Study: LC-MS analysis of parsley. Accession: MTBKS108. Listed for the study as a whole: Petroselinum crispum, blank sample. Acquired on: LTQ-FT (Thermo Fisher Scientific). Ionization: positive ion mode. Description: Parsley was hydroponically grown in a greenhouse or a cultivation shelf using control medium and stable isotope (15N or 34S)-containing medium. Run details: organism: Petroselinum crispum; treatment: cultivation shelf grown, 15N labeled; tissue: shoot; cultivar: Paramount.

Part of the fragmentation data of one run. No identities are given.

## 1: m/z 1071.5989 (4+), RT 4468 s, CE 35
#MZ;abundance
908.7979;100
1292.6401;58
1235.4758;44
1234.7139;41
1259.4255;39
409.4150;30
1321.5718;22
1226.2434;11
1322.3552;11
844.3417;8

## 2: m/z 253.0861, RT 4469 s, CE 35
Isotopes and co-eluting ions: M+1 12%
#MZ;abundance
150.9482;100
152.0452;33
238.1221;16
128.9395;11
226.1191;8
239.0594;8
225.1144;5
198.1938;4
129.9812;4
235.1988;4

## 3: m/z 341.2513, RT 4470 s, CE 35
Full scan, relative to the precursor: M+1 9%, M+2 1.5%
#MZ;abundance
325.2845;100

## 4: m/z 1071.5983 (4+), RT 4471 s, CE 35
#MZ;abundance
1234.7949;100
908.6649;83
1292.4402;53
909.6228;31
1364.2666;13
747.2725;13
1236.1157;11
844.6482;10
899.9143;10
900.6847;9

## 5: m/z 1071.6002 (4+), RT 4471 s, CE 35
#MZ;abundance
1234.9169;100
1292.4716;79
908.5610;66
909.2166;52
1235.7961;39
1293.1638;27
1259.4825;26
779.0101;17
1660.4869;16
409.4824;14

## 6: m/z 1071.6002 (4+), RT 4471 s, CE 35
#MZ;abundance
908.9128;100
909.6670;67
1234.9594;45
747.3088;38
844.4215;28
1053.7136;21
899.7245;20
1292.3887;18
852.1729;15
814.9663;15

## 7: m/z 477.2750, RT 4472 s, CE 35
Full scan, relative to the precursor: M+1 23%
#MZ;abundance
460.2713;100
461.3902;74
336.2991;68
337.3611;40
335.3505;20
419.1695;7
416.4162;4

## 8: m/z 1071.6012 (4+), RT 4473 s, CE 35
#MZ;abundance
1234.5747;100
908.6439;58
909.5143;44
1235.3118;41
1292.5159;22
1177.8860;21
1259.6399;19
1961.1620;18
1585.9065;13
1225.5554;11

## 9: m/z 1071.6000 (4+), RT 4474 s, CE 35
#MZ;abundance
1234.8440;100
908.4921;81
909.2472;71
1292.6671;71
1235.9827;30
1259.2317;22
843.2253;21
844.6598;21
1300.5371;17
409.4225;16

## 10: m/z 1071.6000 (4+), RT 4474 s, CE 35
#MZ;abundance
909.6157;100
1234.6774;80
908.6763;67
747.5496;63
899.5352;59
1292.6212;48
991.7104;47
409.2595;46
1961.3156;33
821.5024;32

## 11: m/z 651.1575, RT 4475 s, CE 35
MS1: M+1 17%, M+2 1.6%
#MZ;abundance
271.0588;100
519.1690;63
272.1428;41
520.2180;40
565.2140;6
634.2534;6
433.2164;5

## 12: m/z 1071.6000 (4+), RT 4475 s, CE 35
#MZ;abundance
909.1022;100
1292.8577;94
1234.9956;77
1235.8871;57
409.4209;26
908.4370;25
1321.6796;20
1259.7146;19
843.1969;12
1226.1646;12

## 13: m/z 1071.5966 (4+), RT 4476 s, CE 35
#MZ;abundance
909.6566;100
923.8420;62
1234.6853;56
1537.4404;56
1226.7534;50
1259.3270;41
1053.8109;37
1190.9016;36
1292.4393;34
842.0975;33

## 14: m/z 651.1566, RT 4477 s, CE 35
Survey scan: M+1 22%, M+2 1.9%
#MZ;abundance
271.0814;100
519.1486;53
272.1416;43
520.2503;33
565.2125;6
475.2776;6
566.3391;5

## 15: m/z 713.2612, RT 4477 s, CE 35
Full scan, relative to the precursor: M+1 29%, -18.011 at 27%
#MZ;abundance
695.2397;100
694.3069;52
675.5910;30
703.8204;19
308.0720;17
513.7849;15
613.8519;15
464.3250;14
631.5547;12
534.8083;11

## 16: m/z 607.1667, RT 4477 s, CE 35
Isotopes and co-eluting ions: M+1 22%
#MZ;abundance
271.1083;100
475.2026;78
589.4224;9
588.2780;6

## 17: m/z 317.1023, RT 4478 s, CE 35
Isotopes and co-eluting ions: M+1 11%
#MZ;abundance
233.0274;100
230.9921;10
232.0705;9

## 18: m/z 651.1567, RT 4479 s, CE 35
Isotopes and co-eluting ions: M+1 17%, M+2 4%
#MZ;abundance
271.1233;100
519.2189;66
565.1416;4

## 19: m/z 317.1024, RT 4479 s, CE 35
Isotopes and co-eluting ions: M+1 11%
#MZ;abundance
233.0166;100
231.0147;10
232.0195;8

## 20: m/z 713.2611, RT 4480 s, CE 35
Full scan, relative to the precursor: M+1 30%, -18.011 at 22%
#MZ;abundance
694.9880;100
695.6516;36
670.6049;33
669.4785;29
469.5060;29
666.7656;26
489.5067;23
513.4667;22
620.5019;17
629.4257;17

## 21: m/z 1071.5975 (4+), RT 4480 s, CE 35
#MZ;abundance
1235.0935;100
908.7842;80
1292.9146;78
1236.1219;32
1292.2971;24
409.2422;21
1364.8165;18
1259.4583;18
844.4722;13
1025.8394;13

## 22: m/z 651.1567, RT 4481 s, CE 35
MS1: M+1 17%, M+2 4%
#MZ;abundance
271.0591;100
519.1437;76
272.1225;36
520.1605;29
633.3104;5
565.1629;5

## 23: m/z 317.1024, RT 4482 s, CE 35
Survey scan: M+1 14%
#MZ;abundance
233.0489;100
232.1996;11
231.0588;10

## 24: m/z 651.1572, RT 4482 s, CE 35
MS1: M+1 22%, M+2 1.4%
#MZ;abundance
271.0683;100
519.1328;71
433.0908;7
565.1389;5

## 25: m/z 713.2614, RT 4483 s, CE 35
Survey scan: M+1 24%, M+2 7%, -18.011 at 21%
#MZ;abundance
695.2633;100
685.8782;49
703.7116;45
485.4291;37
622.2419;33
548.9075;33
690.2204;30
611.7847;28
588.4384;24
441.3383;23

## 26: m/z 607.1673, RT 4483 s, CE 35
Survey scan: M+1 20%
#MZ;abundance
271.1339;100
475.1824;58
588.8386;6
589.4752;4

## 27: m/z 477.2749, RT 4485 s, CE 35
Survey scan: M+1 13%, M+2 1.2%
#MZ;abundance
459.3219;100
335.3148;76
415.2836;7
261.1304;6

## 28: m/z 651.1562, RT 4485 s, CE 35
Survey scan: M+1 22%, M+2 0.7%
#MZ;abundance
271.1398;100
519.2065;64
433.1858;6
565.2161;5

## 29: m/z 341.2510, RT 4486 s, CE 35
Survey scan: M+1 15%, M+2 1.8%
#MZ;abundance
323.2708;100
247.1666;4
135.0688;4

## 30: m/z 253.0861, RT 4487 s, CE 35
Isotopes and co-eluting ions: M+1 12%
#MZ;abundance
150.9982;100
238.0424;15
225.1083;12
235.1484;11
128.9814;10
197.1077;7
178.9734;4
167.1114;4

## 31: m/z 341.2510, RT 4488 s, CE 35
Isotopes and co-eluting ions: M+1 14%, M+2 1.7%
#MZ;abundance
323.2784;100
247.2971;7

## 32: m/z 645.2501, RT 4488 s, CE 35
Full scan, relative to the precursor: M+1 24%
#MZ;abundance
479.2300;100
627.3868;77
613.4722;46
491.1384;31
459.3012;30
626.7590;17
461.4017;16
617.4618;15
612.8206;11
595.4442;10

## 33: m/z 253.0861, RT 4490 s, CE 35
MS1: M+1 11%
#MZ;abundance
150.9432;100
238.0724;14
128.9657;12
225.1148;11
235.1958;5

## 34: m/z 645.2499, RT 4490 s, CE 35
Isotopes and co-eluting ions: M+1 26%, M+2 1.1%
#MZ;abundance
479.2773;100
627.4496;94
613.2933;57
459.2222;36
491.2871;35
461.2795;21
595.3508;15
447.3390;13
617.4308;13
626.4532;10

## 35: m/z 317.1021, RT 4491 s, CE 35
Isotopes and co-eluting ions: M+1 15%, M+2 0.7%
#MZ;abundance
233.0656;100
234.0303;23
232.1687;12
231.0475;9

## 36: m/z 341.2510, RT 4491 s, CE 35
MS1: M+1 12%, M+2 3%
#MZ;abundance
323.2745;100
247.1899;6

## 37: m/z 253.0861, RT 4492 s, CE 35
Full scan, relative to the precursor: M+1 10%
#MZ;abundance
150.9857;100
238.0467;22
128.9990;12
225.1211;11
197.1247;8
235.1153;6

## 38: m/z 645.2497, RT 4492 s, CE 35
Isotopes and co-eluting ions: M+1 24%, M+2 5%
#MZ;abundance
479.2952;100
627.3965;82
613.4283;49
459.2013;39
491.3492;31
461.3694;18
626.6422;16
617.4195;14
595.3633;12
478.3464;11

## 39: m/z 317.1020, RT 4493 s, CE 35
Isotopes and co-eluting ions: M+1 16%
#MZ;abundance
233.0335;100
234.0251;26
232.2437;15
231.0786;10

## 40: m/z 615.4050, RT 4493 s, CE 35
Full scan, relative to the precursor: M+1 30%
#MZ;abundance
472.0900;100
523.4754;37
597.4965;31
472.7879;24
457.2375;18
480.9745;10
287.1792;6
221.2286;6
579.3990;4

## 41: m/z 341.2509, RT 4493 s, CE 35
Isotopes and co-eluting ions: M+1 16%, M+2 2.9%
#MZ;abundance
325.2979;100
314.3232;7

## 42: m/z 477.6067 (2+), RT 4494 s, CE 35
#MZ;abundance
459.3670;100
335.2239;38
415.2086;8
286.3518;7
460.3980;7
463.1472;5
457.2756;5
365.5668;5
469.5895;5
669.1474;5

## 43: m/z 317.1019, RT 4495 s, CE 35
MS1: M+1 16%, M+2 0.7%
#MZ;abundance
233.0198;100
234.0397;16
232.2170;13
231.0873;10

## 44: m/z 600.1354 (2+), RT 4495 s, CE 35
#MZ;abundance
457.0829;100
507.4194;4

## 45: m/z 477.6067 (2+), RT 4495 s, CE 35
#MZ;abundance
335.1761;100
459.1426;57
460.0869;36
462.9884;30
426.3940;26
335.8404;21
446.3970;20
469.2407;17
450.4336;12
326.6056;12

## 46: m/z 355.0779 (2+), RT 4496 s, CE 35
#MZ;abundance
334.0213;100
337.3383;99
313.3399;92
326.3107;51
331.1487;37
336.3339;35
342.4720;34
334.6291;22
327.3221;19
314.3499;18

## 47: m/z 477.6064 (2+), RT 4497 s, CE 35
#MZ;abundance
459.3375;100
334.4154;38
335.3753;30
441.4458;21
396.7665;20
460.3330;17
426.4537;17
219.3197;17
307.2838;16
469.4002;14

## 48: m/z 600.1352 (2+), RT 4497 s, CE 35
#MZ;abundance
457.1830;100
456.5190;22

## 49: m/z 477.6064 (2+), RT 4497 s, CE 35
#MZ;abundance
335.3421;100
383.3970;30
336.4921;21
469.3588;20
459.2780;19
463.0427;18
650.2828;17
460.4433;14
326.6400;14
286.0958;10

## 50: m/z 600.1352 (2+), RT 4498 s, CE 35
#MZ;abundance
457.2498;100

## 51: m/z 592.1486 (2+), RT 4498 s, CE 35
#MZ;abundance
449.3677;100
458.2760;19

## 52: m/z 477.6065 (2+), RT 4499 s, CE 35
#MZ;abundance
335.2309;100
387.8460;26
334.2089;25
459.3533;24
463.0804;18
460.5637;17
304.3708;11
442.6646;9
364.3299;7
468.5966;7

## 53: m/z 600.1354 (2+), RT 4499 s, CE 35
#MZ;abundance
457.0827;100

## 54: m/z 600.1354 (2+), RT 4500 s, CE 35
#MZ;abundance
457.2714;100

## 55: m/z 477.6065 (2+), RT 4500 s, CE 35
#MZ;abundance
335.0797;100
335.8386;25
460.3513;23
426.4631;21
287.2159;11
288.1801;10
383.4702;8
459.2647;8
668.1426;7
612.4353;6

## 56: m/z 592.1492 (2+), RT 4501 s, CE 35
#MZ;abundance
449.2806;100
458.2908;9
457.6857;7
459.0836;6

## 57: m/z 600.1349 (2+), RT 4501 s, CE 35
#MZ;abundance
457.2576;100

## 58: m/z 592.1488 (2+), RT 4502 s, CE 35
#MZ;abundance
449.2917;100
457.8281;10
458.6010;9
459.4913;5

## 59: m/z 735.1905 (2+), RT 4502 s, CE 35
#MZ;abundance
592.2003;100

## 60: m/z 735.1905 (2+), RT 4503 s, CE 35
#MZ;abundance
592.1487;100
